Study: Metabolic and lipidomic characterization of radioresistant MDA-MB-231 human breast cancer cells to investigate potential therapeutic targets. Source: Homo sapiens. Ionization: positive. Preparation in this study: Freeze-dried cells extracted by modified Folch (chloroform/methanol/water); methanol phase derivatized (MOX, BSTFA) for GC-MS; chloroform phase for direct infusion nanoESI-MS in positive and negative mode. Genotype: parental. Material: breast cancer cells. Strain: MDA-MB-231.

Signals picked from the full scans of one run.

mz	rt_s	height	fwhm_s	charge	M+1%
744.7	1	1.6e4	1	-	-
600.5	1	1.8e4	1	-	-
759.9	1	2.7e4	1	-	-
985.1	1	2.1e4	5	-	-
832.7	1	1.6e4	1	-	-
796.6	2	2.5e4	0	-	-
1008.9	2	2.0e4	3	-	-
687.8	2	1.6e4	3	-	-
798.2	2	1.8e4	3	-	-
984.1	2	1.9e4	2	-	-
985.6	2	1.7e4	1	-	-
684.1	2	1.9e4	6	-	-
809.5	3	2.2e4	5	-	-
531.8	3	1.6e4	1	-	-
591.9	3	1.7e4	6	-	-
676.3	3	1.9e4	8	-	-
985.7	3	2.4e4	2	-	-
754.5	3	2.2e4	3	-	-
986.3	3	2.1e4	3	-	-
775.3	3	2.0e4	4	-	-
795.6	3	1.9e4	1	-	-
522.8	3	1.8e4	1	-	-
1038.0	3	1.6e4	3	-	-
806.5	3	2.4e4	2	-	-
626.6	3	1.8e4	2	-	-
1169.2	3	1.8e4	10	-	-
1068.7	3	1.7e4	2	-	-
1009.3	3	3.3e4	2	-	-
606.9	3	1.8e4	5	-	-
614.4	3	1.7e4	2	1	63
1056.2	3	1.6e4	4	1	78
894.8	3	1.9e4	1	-	-
757.8	3	1.9e4	3	-	-
642.3	3	1.6e4	2	-	-
785.5	3	3.3e4	10	-	-
747.3	3	2.1e4	8	-	-
797.5	3	1.9e4	5	-	-
748.7	3	1.6e4	2	-	-
734.7	4	3.0e4	1	1	69
759.6	4	2.4e4	1	-	-
707.6	4	1.7e4	6	-	-
1034.7	4	1.7e4	1	-	-
1046.0	4	2.4e4	1	-	-
522.4	4	2.1e4	5	-	-
1034.3	4	1.9e4	5	-	-
730.5	4	1.9e4	5	1	74
791.2	4	1.8e4	4	1	78
597.2	4	1.8e4	2	-	-
1040.2	4	1.7e4	6	-	-
643.0	4	1.7e4	3	-	-
671.0	4	1.7e4	4	-	-
537.1	4	1.6e4	7	-	-
480.7	4	1.6e4	2	-	-
944.3	4	1.6e4	2	-	-
759.7	4	2.8e4	3	-	-
804.8	4	2.5e4	5	-	-
832.8	4	2.3e4	3	-	-
795.4	4	1.9e4	4	-	-
784.1	4	1.8e4	1	-	-
629.2	4	1.7e4	5	-	-
783.2	4	1.6e4	1	-	-
810.5	4	2.7e4	6	-	-
768.6	4	2.1e4	3	1	69
780.4	4	1.9e4	6	-	-
1170.6	4	1.6e4	2	-	-
608.5	4	3.1e4	7	-	-
832.3	4	2.4e4	10	-	-
783.7	4	2.3e4	6	-	-
599.3	4	2.1e4	1	-	-
625.9	4	1.9e4	3	-	-
1056.4	4	1.9e4	3	1	68
705.5	4	1.6e4	5	-	-
1071.8	4	1.7e4	4	-	-
763.7	4	1.6e4	2	-	-
576.1	4	2.4e4	6	-	-
758.0	4	2.0e4	2	-	-
815.7	4	2.0e4	3	-	-
1168.4	4	1.9e4	6	-	-
1039.9	4	1.7e4	1	-	-
794.4	4	1.9e4	8	-	-
704.4	4	1.9e4	4	-	-
843.2	4	1.6e4	4	-	-
1070.6	5	1.6e4	1	-	-
746.5	5	3.0e4	3	-	-
783.4	5	2.4e4	6	-	-
825.2	5	2.2e4	3	-	-
614.9	5	1.9e4	8	-	-
798.1	5	1.7e4	1	-	-
791.4	5	1.6e4	2	-	-
821.4	5	1.8e4	6	-	-
608.8	5	3.2e4	5	-	-
625.0	5	2.5e4	4	-	-
799.2	5	2.4e4	4	-	-
734.2	5	2.3e4	3	-	-
895.0	5	2.2e4	5	-	-
778.2	5	1.7e4	3	1	62
677.1	5	1.7e4	5	-	-
613.0	5	2.5e4	2	1	55
783.9	5	2.3e4	3	-	-
594.3	5	2.2e4	1	-	-
